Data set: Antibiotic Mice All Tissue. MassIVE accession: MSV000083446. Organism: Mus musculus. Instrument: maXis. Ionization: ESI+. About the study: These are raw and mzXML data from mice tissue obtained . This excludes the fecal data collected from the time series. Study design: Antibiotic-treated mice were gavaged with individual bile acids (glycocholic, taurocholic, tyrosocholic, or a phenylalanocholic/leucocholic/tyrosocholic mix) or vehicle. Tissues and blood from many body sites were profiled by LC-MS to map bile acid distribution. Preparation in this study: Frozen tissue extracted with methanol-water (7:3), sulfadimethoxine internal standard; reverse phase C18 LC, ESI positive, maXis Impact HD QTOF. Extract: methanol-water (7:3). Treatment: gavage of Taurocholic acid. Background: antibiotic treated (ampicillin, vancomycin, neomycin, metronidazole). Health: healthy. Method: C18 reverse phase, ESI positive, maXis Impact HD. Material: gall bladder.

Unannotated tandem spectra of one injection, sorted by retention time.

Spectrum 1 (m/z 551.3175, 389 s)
| m/z | I(rel) |
| ---: | ---: |
| 104.107 | 100 |
| 105.113 | 6 |
| 184.074 | 27 |
| 344.208 | 5 |
| 361.274 | 6 |
| 385.273 | 10 |
| 473.190 | 8 |
| 502.336 | 13 |
| 503.266 | 5 |
| 520.358 | 5 |
| 526.326 | 11 |
| 544.350 | 6 |
| 548.390 | 5 |
| 551.317 | 8 |

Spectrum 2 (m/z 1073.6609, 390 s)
| m/z | I(rel) |
| ---: | ---: |
| 104.107 | 5 |
| 184.074 | 13 |
| 520.342 | 100 |
| 521.344 | 29 |
| 544.344 | 16 |
| 545.352 | 8 |
| 568.344 | 30 |
| 569.344 | 11 |

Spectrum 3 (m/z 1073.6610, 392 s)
| m/z | I(rel) |
| ---: | ---: |
| 104.111 | 14 |
| 184.073 | 15 |
| 385.276 | 6 |
| 432.358 | 7 |
| 508.345 | 24 |
| 509.352 | 7 |
| 520.274 | 9 |
| 520.341 | 100 |
| 521.347 | 21 |
| 544.340 | 48 |
| 545.344 | 19 |
| 568.341 | 30 |
| 569.347 | 8 |
| 570.364 | 10 |

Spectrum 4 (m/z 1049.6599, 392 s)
| m/z | I(rel) |
| ---: | ---: |
| 104.109 | 16 |
| 184.077 | 21 |
| 502.349 | 7 |
| 508.337 | 28 |
| 509.342 | 7 |
| 516.300 | 8 |
| 518.324 | 8 |
| 520.266 | 6 |
| 520.343 | 100 |
| 521.338 | 44 |
| 522.352 | 9 |
| 542.324 | 13 |
| 544.335 | 36 |
| 545.346 | 19 |

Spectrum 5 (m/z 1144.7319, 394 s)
| m/z | I(rel) |
| ---: | ---: |
| 184.073 | 27 |
| 227.174 | 6 |
| 480.275 | 6 |
| 496.333 | 30 |
| 508.337 | 6 |
| 518.320 | 12 |
| 520.292 | 8 |
| 520.341 | 100 |
| 521.345 | 28 |
| 522.350 | 8 |
| 568.330 | 12 |
| 569.326 | 6 |
| 590.327 | 6 |
| 622.026 | 9 |

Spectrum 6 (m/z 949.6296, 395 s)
| m/z | I(rel) |
| ---: | ---: |
| 184.073 | 90 |
| 185.078 | 5 |
| 496.340 | 100 |
| 497.345 | 25 |

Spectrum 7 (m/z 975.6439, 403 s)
| m/z | I(rel) |
| ---: | ---: |
| 104.107 | 9 |
| 184.074 | 13 |
| 185.074 | 5 |
| 496.270 | 4 |
| 496.341 | 100 |
| 497.349 | 34 |
| 498.353 | 7 |

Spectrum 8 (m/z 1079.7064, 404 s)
| m/z | I(rel) |
| ---: | ---: |
| 184.072 | 76 |
| 480.306 | 11 |
| 496.345 | 8 |
| 502.297 | 6 |
| 520.341 | 7 |
| 522.267 | 4 |
| 522.357 | 87 |
| 523.359 | 30 |
| 524.370 | 4 |
| 544.342 | 25 |
| 545.341 | 7 |
| 546.357 | 100 |
| 547.363 | 22 |
| 548.359 | 6 |

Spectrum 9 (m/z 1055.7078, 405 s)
| m/z | I(rel) |
| ---: | ---: |
| 104.110 | 5 |
| 184.075 | 63 |
| 185.079 | 6 |
| 339.291 | 36 |
| 340.299 | 5 |
| 462.299 | 12 |
| 480.253 | 9 |
| 480.309 | 100 |
| 481.314 | 19 |
| 522.358 | 90 |
| 523.358 | 26 |
| 570.360 | 8 |
| 571.361 | 6 |
| 572.367 | 5 |

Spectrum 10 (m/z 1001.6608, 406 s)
| m/z | I(rel) |
| ---: | ---: |
| 184.074 | 89 |
| 518.321 | 8 |
| 520.346 | 14 |
| 521.344 | 8 |
| 522.285 | 5 |
| 522.357 | 100 |
| 523.358 | 27 |
| 524.354 | 5 |
| 544.357 | 6 |
| 570.355 | 5 |

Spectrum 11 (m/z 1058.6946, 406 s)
| m/z | I(rel) |
| ---: | ---: |
| 104.108 | 13 |
| 184.076 | 56 |
| 216.063 | 8 |
| 339.292 | 17 |
| 462.297 | 7 |
| 480.314 | 100 |
| 481.312 | 17 |
| 482.329 | 8 |
| 496.345 | 9 |
| 520.332 | 12 |
| 522.358 | 37 |
| 523.363 | 9 |
| 540.370 | 20 |
| 544.340 | 36 |

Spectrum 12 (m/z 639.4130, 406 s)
| m/z | I(rel) |
| ---: | ---: |
| 104.106 | 6 |
| 109.100 | 6 |
| 165.091 | 100 |
| 166.094 | 15 |
| 184.072 | 16 |
| 189.093 | 5 |
| 339.223 | 7 |
| 427.357 | 13 |

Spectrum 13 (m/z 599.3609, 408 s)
| m/z | I(rel) |
| ---: | ---: |
| 104.109 | 6 |
| 109.105 | 6 |
| 141.019 | 12 |
| 167.068 | 13 |
| 177.169 | 6 |
| 184.075 | 29 |
| 199.019 | 8 |
| 239.133 | 7 |
| 271.110 | 6 |
| 313.158 | 100 |
| 314.161 | 28 |
| 369.363 | 10 |
| 437.276 | 6 |
| 599.365 | 7 |

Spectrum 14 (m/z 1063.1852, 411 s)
| m/z | I(rel) |
| ---: | ---: |
| 104.106 | 55 |
| 105.109 | 12 |
| 482.364 | 5 |
| 522.300 | 12 |
| 522.358 | 100 |
| 523.362 | 18 |
| 538.342 | 6 |
| 544.230 | 11 |
| 544.339 | 82 |
| 545.341 | 18 |
| 546.363 | 13 |
| 625.462 | 8 |
| 1043.744 | 5 |
| 1063.195 | 15 |

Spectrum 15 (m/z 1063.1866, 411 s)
| m/z | I(rel) |
| ---: | ---: |
| 104.087 | 6 |
| 104.108 | 78 |
| 475.188 | 5 |
| 522.359 | 100 |
| 523.361 | 32 |
| 524.358 | 9 |
| 536.370 | 6 |
| 537.379 | 9 |
| 544.341 | 83 |
| 545.331 | 19 |
| 546.365 | 11 |
| 647.468 | 5 |
| 1059.642 | 5 |
| 1063.184 | 16 |

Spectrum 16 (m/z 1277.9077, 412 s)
| m/z | I(rel) |
| ---: | ---: |
| 104.106 | 6 |
| 184.076 | 54 |
| 198.096 | 5 |
| 505.341 | 5 |
| 522.359 | 100 |
| 523.366 | 21 |
| 524.351 | 5 |
| 756.553 | 51 |
| 757.559 | 29 |
| 758.575 | 7 |
| 759.570 | 10 |
| 760.597 | 6 |
| 859.651 | 6 |
| 1277.902 | 90 |

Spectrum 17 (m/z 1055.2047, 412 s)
| m/z | I(rel) |
| ---: | ---: |
| 522.356 | 100 |
| 523.360 | 25 |
| 524.371 | 7 |
| 544.335 | 13 |
| 1043.720 | 11 |
| 1044.734 | 7 |

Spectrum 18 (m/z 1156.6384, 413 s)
| m/z | I(rel) |
| ---: | ---: |
| 104.107 | 6 |
| 485.265 | 5 |
| 522.359 | 18 |
| 542.323 | 7 |
| 544.342 | 100 |
| 545.343 | 30 |
| 546.358 | 5 |

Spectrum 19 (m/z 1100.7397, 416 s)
| m/z | I(rel) |
| ---: | ---: |
| 104.106 | 6 |
| 118.121 | 5 |
| 184.074 | 19 |
| 520.344 | 19 |
| 522.356 | 100 |
| 523.360 | 33 |
| 524.380 | 8 |
| 544.340 | 4 |

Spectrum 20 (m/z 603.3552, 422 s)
| m/z | I(rel) |
| ---: | ---: |
| 151.076 | 20 |
| 152.078 | 8 |
| 153.080 | 6 |
| 199.017 | 10 |
| 203.176 | 9 |
| 205.124 | 6 |
| 240.119 | 8 |
| 281.129 | 9 |
| 285.166 | 7 |
| 313.123 | 9 |
| 313.155 | 61 |
| 314.159 | 100 |
| 315.155 | 24 |
| 427.287 | 7 |

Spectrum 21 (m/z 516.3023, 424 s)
| m/z | I(rel) |
| ---: | ---: |
| 104.108 | 20 |
| 126.025 | 30 |
| 133.102 | 11 |
| 159.123 | 12 |
| 161.131 | 16 |
| 173.131 | 17 |
| 183.119 | 13 |
| 184.074 | 100 |
| 208.067 | 17 |
| 209.130 | 11 |
| 243.165 | 13 |
| 313.256 | 10 |
| 337.256 | 19 |
| 462.264 | 19 |

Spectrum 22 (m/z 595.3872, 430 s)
| m/z | I(rel) |
| ---: | ---: |
| 109.103 | 6 |
| 111.117 | 6 |
| 125.130 | 8 |
| 137.060 | 48 |
| 141.015 | 15 |
| 165.095 | 6 |
| 177.089 | 16 |
| 184.072 | 100 |
| 185.079 | 7 |
| 191.105 | 6 |
| 203.067 | 8 |
| 313.157 | 65 |
| 385.339 | 7 |
| 403.362 | 8 |

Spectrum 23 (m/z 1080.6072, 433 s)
| m/z | I(rel) |
| ---: | ---: |
| 299.140 | 6 |
| 313.156 | 100 |
| 314.161 | 21 |
| 599.292 | 12 |
| 600.298 | 7 |

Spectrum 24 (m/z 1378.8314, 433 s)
| m/z | I(rel) |
| ---: | ---: |
| 184.074 | 29 |
| 313.150 | 14 |
| 599.283 | 6 |
| 778.541 | 43 |
| 779.542 | 21 |
| 780.560 | 100 |
| 781.560 | 45 |
| 782.562 | 24 |
| 784.592 | 6 |

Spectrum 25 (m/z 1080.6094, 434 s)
| m/z | I(rel) |
| ---: | ---: |
| 184.074 | 17 |
| 313.154 | 100 |
| 314.162 | 14 |
| 315.162 | 11 |
| 341.299 | 8 |
| 482.348 | 6 |
| 526.279 | 6 |
| 599.285 | 12 |
| 615.356 | 7 |
| 778.543 | 5 |

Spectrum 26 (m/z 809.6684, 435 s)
| m/z | I(rel) |
| ---: | ---: |
| 113.096 | 9 |
| 184.073 | 78 |
| 185.078 | 6 |
| 189.162 | 6 |
| 201.166 | 5 |
| 351.304 | 49 |
| 352.307 | 18 |
| 369.316 | 100 |
| 370.319 | 26 |
| 371.323 | 4 |
| 387.327 | 10 |

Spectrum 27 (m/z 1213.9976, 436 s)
| m/z | I(rel) |
| ---: | ---: |
| 184.075 | 13 |
| 351.304 | 22 |
| 352.308 | 10 |
| 369.317 | 100 |
| 370.319 | 27 |
| 387.327 | 80 |
| 388.329 | 21 |
| 524.381 | 4 |
| 773.637 | 4 |
| 806.577 | 10 |
| 807.571 | 4 |
| 809.681 | 6 |

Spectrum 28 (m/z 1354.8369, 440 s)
| m/z | I(rel) |
| ---: | ---: |
| 184.074 | 41 |
| 756.557 | 100 |
| 757.559 | 47 |
| 758.575 | 19 |
| 759.572 | 5 |
| 760.586 | 11 |
| 761.582 | 5 |

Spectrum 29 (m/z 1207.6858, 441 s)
| m/z | I(rel) |
| ---: | ---: |
| 313.155 | 100 |
| 314.158 | 22 |
| 524.373 | 9 |
| 599.290 | 19 |
| 600.274 | 4 |

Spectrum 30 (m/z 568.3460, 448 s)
| m/z | I(rel) |
| ---: | ---: |
| 86.094 | 6 |
| 104.108 | 22 |
| 126.022 | 7 |
| 131.082 | 5 |
| 144.112 | 7 |
| 145.102 | 6 |
| 149.097 | 5 |
| 165.088 | 32 |
| 165.151 | 5 |
| 175.114 | 8 |
| 184.074 | 100 |
| 186.080 | 6 |
| 258.107 | 8 |
| 264.125 | 6 |

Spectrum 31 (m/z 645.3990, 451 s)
| m/z | I(rel) |
| ---: | ---: |
| 165.091 | 29 |
| 166.095 | 11 |
| 199.022 | 14 |
| 469.370 | 100 |
| 470.370 | 34 |
| 627.396 | 4 |
| 645.397 | 13 |

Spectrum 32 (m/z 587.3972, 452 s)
| m/z | I(rel) |
| ---: | ---: |
| 138.105 | 4 |
| 165.091 | 100 |
| 166.097 | 20 |
| 181.056 | 4 |
| 191.112 | 4 |
| 225.105 | 4 |
| 323.113 | 16 |

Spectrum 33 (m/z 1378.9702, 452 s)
| m/z | I(rel) |
| ---: | ---: |
| 184.073 | 27 |
| 756.556 | 100 |
| 757.562 | 50 |
| 758.568 | 24 |
| 759.568 | 6 |
| 760.597 | 10 |

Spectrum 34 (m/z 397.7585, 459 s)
| m/z | I(rel) |
| ---: | ---: |
| 85.029 | 100 |
| 111.120 | 10 |
| 144.106 | 13 |
| 147.120 | 8 |
| 157.119 | 7 |
| 161.134 | 9 |
| 184.069 | 22 |
| 239.239 | 13 |
| 257.224 | 13 |
| 261.188 | 8 |
| 311.189 | 11 |
| 337.209 | 54 |
| 341.268 | 34 |
| 355.213 | 7 |

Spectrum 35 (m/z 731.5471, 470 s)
| m/z | I(rel) |
| ---: | ---: |
| 184.074 | 34 |
| 377.268 | 100 |
| 378.272 | 21 |

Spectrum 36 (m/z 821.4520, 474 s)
| m/z | I(rel) |
| ---: | ---: |
| 184.075 | 100 |
| 185.075 | 9 |
| 297.128 | 18 |
| 298.112 | 8 |
| 568.230 | 9 |
| 580.231 | 37 |
| 581.250 | 21 |
| 582.239 | 16 |
| 593.240 | 7 |
| 598.241 | 7 |
| 785.339 | 10 |
| 785.433 | 89 |
| 786.432 | 60 |
| 787.442 | 26 |

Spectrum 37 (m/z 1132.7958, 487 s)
| m/z | I(rel) |
| ---: | ---: |
| 745.465 | 6 |
| 746.493 | 5 |
| 802.535 | 8 |
| 804.556 | 100 |
| 805.554 | 54 |
| 806.567 | 21 |
| 807.568 | 5 |
| 808.592 | 20 |

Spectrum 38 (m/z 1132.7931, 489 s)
| m/z | I(rel) |
| ---: | ---: |
| 146.976 | 10 |
| 621.474 | 5 |
| 745.486 | 9 |
| 746.491 | 4 |
| 802.532 | 8 |
| 803.528 | 8 |
| 804.396 | 6 |
| 804.554 | 100 |
| 805.560 | 43 |
| 806.533 | 8 |
| 806.570 | 16 |
| 807.583 | 7 |
| 808.584 | 23 |
| 809.586 | 5 |

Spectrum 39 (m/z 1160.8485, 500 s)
| m/z | I(rel) |
| ---: | ---: |
| 745.487 | 7 |
| 804.560 | 100 |
| 805.560 | 52 |
| 806.574 | 18 |
| 807.578 | 5 |
| 808.586 | 10 |

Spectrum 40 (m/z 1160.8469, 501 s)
| m/z | I(rel) |
| ---: | ---: |
| 184.071 | 8 |
| 745.479 | 13 |
| 804.555 | 100 |
| 805.557 | 65 |
| 806.559 | 14 |
| 807.576 | 6 |
| 808.593 | 11 |

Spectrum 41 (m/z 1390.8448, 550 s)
| m/z | I(rel) |
| ---: | ---: |
| 184.073 | 42 |
| 806.442 | 5 |
| 806.577 | 100 |
| 806.657 | 10 |
| 807.475 | 8 |
| 807.576 | 61 |
| 808.581 | 26 |
| 809.578 | 7 |
| 877.690 | 4 |

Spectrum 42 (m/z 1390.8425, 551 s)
| m/z | I(rel) |
| ---: | ---: |
| 184.076 | 28 |
| 806.579 | 100 |
| 807.574 | 50 |
| 808.584 | 17 |
| 809.585 | 10 |

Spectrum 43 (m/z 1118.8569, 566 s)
| m/z | I(rel) |
| ---: | ---: |
| 496.360 | 100 |
| 497.361 | 26 |
| 498.361 | 8 |
| 1118.858 | 52 |

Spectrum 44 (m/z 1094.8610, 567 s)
| m/z | I(rel) |
| ---: | ---: |
| 184.072 | 6 |
| 468.988 | 5 |
| 496.359 | 100 |
| 497.306 | 6 |
| 497.365 | 41 |
| 498.366 | 7 |
| 1094.877 | 59 |

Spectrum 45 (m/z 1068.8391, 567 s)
| m/z | I(rel) |
| ---: | ---: |
| 496.357 | 100 |
| 497.359 | 21 |

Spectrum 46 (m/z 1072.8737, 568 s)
| m/z | I(rel) |
| ---: | ---: |
| 496.359 | 100 |
| 497.361 | 33 |
| 498.361 | 10 |
| 499.371 | 4 |
| 1068.851 | 7 |
| 1069.852 | 11 |
| 1070.851 | 8 |
| 1072.879 | 46 |

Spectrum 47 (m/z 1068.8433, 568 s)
| m/z | I(rel) |
| ---: | ---: |
| 496.360 | 100 |
| 497.363 | 26 |
| 1068.850 | 20 |

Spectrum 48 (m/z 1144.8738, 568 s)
| m/z | I(rel) |
| ---: | ---: |
| 184.076 | 19 |
| 496.360 | 100 |
| 497.306 | 6 |
| 497.362 | 26 |
| 498.370 | 7 |
| 598.281 | 6 |
| 1144.870 | 78 |

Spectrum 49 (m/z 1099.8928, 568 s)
| m/z | I(rel) |
| ---: | ---: |
| 496.360 | 100 |
| 497.361 | 40 |
| 498.361 | 7 |
| 499.366 | 5 |
| 1095.871 | 24 |
| 1096.875 | 23 |
| 1097.870 | 11 |
| 1099.890 | 13 |

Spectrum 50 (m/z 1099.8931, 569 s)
| m/z | I(rel) |
| ---: | ---: |
| 496.358 | 100 |
| 497.358 | 60 |
| 498.366 | 15 |
| 499.361 | 6 |
| 1094.838 | 4 |
| 1095.860 | 22 |
| 1096.860 | 24 |
| 1097.794 | 5 |
| 1097.860 | 15 |
| 1099.902 | 21 |

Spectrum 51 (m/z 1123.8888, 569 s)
| m/z | I(rel) |
| ---: | ---: |
| 496.361 | 100 |
| 497.363 | 67 |
| 498.359 | 16 |
| 499.362 | 6 |
| 1118.860 | 10 |
| 1119.859 | 56 |
| 1120.872 | 64 |
| 1121.874 | 30 |
| 1123.885 | 10 |

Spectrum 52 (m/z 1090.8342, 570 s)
| m/z | I(rel) |
| ---: | ---: |
| 496.267 | 10 |
| 496.361 | 100 |
| 497.364 | 22 |
| 1090.822 | 21 |

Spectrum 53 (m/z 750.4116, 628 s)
| m/z | I(rel) |
| ---: | ---: |
| 184.076 | 13 |
| 613.559 | 4 |
| 709.274 | 4 |
| 709.384 | 100 |
| 710.384 | 32 |
| 711.384 | 37 |
| 712.392 | 18 |

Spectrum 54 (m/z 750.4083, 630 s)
| m/z | I(rel) |
| ---: | ---: |
| 184.073 | 17 |
| 709.383 | 100 |
| 710.383 | 46 |
| 711.384 | 48 |
| 712.383 | 19 |

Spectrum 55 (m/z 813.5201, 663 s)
| m/z | I(rel) |
| ---: | ---: |
| 125.000 | 5 |
| 137.137 | 5 |
| 146.982 | 10 |
| 184.074 | 100 |
| 185.075 | 7 |
| 342.315 | 4 |
| 536.283 | 5 |
| 673.503 | 4 |
| 674.513 | 4 |
| 750.501 | 5 |
| 809.577 | 6 |

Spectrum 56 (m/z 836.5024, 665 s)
| m/z | I(rel) |
| ---: | ---: |
| 184.031 | 7 |
| 184.074 | 100 |
| 185.073 | 7 |
| 207.996 | 7 |
| 339.291 | 6 |
| 595.425 | 7 |
| 595.476 | 12 |
| 643.522 | 6 |
| 774.558 | 5 |
| 778.548 | 11 |
| 779.514 | 5 |
| 779.560 | 8 |
| 780.553 | 6 |

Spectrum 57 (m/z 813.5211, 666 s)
| m/z | I(rel) |
| ---: | ---: |
| 120.966 | 7 |
| 125.001 | 5 |
| 164.010 | 17 |
| 184.075 | 100 |
| 185.077 | 20 |
| 207.996 | 8 |
| 377.113 | 6 |
| 628.543 | 6 |
| 632.521 | 6 |
| 633.515 | 6 |
| 673.517 | 10 |
| 674.520 | 5 |
| 755.582 | 7 |
| 813.516 | 22 |

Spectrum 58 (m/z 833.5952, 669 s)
| m/z | I(rel) |
| ---: | ---: |
| 146.980 | 24 |
| 184.074 | 100 |
| 185.078 | 7 |
| 207.997 | 6 |
| 301.178 | 5 |
| 646.507 | 5 |
| 647.492 | 6 |
| 649.511 | 7 |
| 651.542 | 4 |
| 778.522 | 8 |
| 830.557 | 11 |
| 831.597 | 6 |

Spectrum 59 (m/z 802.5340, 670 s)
| m/z | I(rel) |
| ---: | ---: |
| 146.986 | 11 |
| 184.073 | 100 |
| 621.489 | 7 |
| 622.505 | 6 |
| 745.474 | 8 |

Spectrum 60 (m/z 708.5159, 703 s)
| m/z | I(rel) |
| ---: | ---: |
| 439.212 | 5 |
| 495.271 | 58 |
| 496.275 | 14 |
| 551.333 | 100 |
| 552.335 | 24 |
| 607.394 | 65 |
| 608.396 | 27 |
| 609.387 | 6 |
| 663.454 | 48 |
| 664.463 | 25 |
